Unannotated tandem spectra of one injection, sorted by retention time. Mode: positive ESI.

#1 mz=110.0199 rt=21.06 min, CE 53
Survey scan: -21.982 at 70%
58.059 92
67.022 79
79.990 81
91.953 100

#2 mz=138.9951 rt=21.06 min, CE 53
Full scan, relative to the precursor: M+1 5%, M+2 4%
57.935 100
77.784 43
82.201 46
89.090 47
115.732 47
119.698 44

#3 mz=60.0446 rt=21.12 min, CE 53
60.045 20
60.056 100
60.081 24

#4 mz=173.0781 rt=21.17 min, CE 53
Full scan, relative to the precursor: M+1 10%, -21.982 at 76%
56.812 37
86.097 100
95.882 44
109.766 40
128.353 41
173.080 78

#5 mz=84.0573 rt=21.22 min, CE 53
56.050 100

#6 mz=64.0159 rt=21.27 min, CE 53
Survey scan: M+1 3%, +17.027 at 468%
57.739 98
62.508 100

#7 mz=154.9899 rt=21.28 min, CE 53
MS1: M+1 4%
69.528 63
72.937 90
90.726 71
104.570 67
114.092 100
125.816 76
145.799 66

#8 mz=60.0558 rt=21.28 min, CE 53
60.045 23
60.056 100
60.081 24

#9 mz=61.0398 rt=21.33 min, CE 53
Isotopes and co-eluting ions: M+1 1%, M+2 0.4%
56.021 1
61.040 100

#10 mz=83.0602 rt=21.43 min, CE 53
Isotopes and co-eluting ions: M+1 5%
74.097 24
83.061 100

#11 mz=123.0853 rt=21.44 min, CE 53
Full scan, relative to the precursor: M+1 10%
52.840 32
53.650 30
80.050 70
87.364 38
96.045 100
112.039 36

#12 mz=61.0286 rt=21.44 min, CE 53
61.040 100
61.085 2

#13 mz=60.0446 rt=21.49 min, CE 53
60.045 22
60.056 100
60.081 27

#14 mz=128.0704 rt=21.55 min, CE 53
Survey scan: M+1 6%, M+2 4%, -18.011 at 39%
55.055 50
82.065 100
128.071 70

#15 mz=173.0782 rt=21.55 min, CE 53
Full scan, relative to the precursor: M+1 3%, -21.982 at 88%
56.936 48
86.097 100
111.416 58
173.079 81

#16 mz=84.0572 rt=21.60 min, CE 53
50.678 13
56.050 100
62.699 15
68.296 15

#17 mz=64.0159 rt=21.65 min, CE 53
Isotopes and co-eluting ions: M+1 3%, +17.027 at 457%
56.388 100
62.021 95

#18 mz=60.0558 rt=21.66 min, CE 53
60.045 22
60.056 100
60.081 25

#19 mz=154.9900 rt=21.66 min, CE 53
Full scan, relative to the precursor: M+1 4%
53.312 43
54.407 38
55.211 42
64.153 43
72.937 100
116.414 46

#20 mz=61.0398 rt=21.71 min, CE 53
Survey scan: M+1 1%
61.040 100
61.085 2

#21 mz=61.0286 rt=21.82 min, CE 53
51.918 100

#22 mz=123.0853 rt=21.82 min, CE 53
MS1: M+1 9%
53.039 33
71.071 34
80.050 92
81.053 46
82.064 37
96.045 100
96.072 44
97.078 45

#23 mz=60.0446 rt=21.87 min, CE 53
60.045 24
60.056 100
60.081 27

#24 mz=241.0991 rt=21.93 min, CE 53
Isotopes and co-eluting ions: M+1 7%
67.995 11
83.891 13
127.013 100
128.016 97
129.066 16
220.847 11
241.100 33

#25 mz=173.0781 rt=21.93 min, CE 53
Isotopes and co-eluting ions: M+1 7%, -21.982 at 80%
56.889 38
59.083 39
86.097 100
100.922 57
132.102 50
173.079 99

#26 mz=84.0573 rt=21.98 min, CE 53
50.401 13
55.599 14
56.050 100

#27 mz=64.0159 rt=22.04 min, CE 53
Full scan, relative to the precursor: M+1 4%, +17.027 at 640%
50.209 100
54.713 95
55.929 89
58.213 99
59.083 94

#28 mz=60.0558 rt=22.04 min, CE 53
60.045 22
60.056 100
60.081 28

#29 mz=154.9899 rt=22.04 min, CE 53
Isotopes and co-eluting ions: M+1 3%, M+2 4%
51.632 77
65.356 100
65.552 75
80.770 85
105.509 81
144.599 90

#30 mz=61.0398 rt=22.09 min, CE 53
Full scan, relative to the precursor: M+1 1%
61.040 100
61.084 2

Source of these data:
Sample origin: Rattus norvegicus
MS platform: Thermo Q Exactive Orbitrap
Time: 3 weeks treatment
Material: serum
Health: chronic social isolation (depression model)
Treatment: vehicle (saline)
This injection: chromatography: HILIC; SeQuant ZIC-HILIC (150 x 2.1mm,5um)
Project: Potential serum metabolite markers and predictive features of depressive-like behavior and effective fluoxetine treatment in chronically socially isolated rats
